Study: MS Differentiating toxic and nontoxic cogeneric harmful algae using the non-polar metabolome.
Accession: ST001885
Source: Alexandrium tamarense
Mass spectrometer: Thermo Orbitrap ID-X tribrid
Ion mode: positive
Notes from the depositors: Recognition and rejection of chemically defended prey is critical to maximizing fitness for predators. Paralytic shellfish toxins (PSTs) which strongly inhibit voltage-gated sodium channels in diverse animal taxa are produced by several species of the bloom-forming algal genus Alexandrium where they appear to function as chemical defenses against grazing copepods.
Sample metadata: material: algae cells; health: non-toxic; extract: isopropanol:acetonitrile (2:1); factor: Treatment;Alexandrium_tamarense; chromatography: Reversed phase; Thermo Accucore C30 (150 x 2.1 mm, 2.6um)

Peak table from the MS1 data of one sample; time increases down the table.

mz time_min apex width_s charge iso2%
1228.705 3.00 1.7e6 6 1 32
852.599 3.00 9.1e5 4 1 -
982.698 3.00 6.2e5 3 1 -
800.531 3.00 3.7e5 4 - -
1015.662 3.00 3.4e5 3 - -
1611.984 3.01 3.0e6 3 1 60
574.468 3.01 2.7e6 2 1 -
633.452 3.01 2.4e6 3 1 -
839.542 3.01 1.5e6 2 - -
882.610 3.01 1.5e6 3 1 -
838.527 3.01 1.3e6 3 1 -
1163.881 3.01 1.3e6 3 1 29
762.531 3.01 1.2e6 4 1 17
706.719 3.01 1.1e6 4 1 15
896.625 3.01 7.6e5 5 1 -
331.227 3.01 6.8e5 4 - -
359.258 3.01 5.0e5 4 - -
833.460 3.01 4.5e5 4 - -
852.575 3.01 4.2e5 2 - -
677.478 3.01 4.1e5 5 - -
682.526 3.01 3.3e5 7 - -
559.436 3.01 3.3e5 2 - -
1002.615 3.02 2.7e6 4 1 21
746.536 3.02 2.0e6 3 1 13
752.588 3.02 1.9e6 4 1 -
854.542 3.02 1.1e6 4 1 -
1651.021 3.02 8.2e5 3 1 42
727.592 3.02 6.8e5 6 1 -
774.567 3.02 6.7e5 5 - -
870.588 3.02 5.5e5 2 - -
795.504 3.02 5.1e5 3 1 -
844.594 3.02 4.8e5 4 1 -
577.446 3.02 4.7e5 5 - -
622.504 3.02 4.3e5 6 - -
859.523 3.02 3.9e5 3 - -
938.672 3.02 3.8e5 4 1 -
650.478 3.02 3.3e5 3 - -
796.573 3.03 1.2e6 7 1 -
740.604 3.03 1.2e6 7 - -
1751.053 3.03 8.5e5 3 1 62
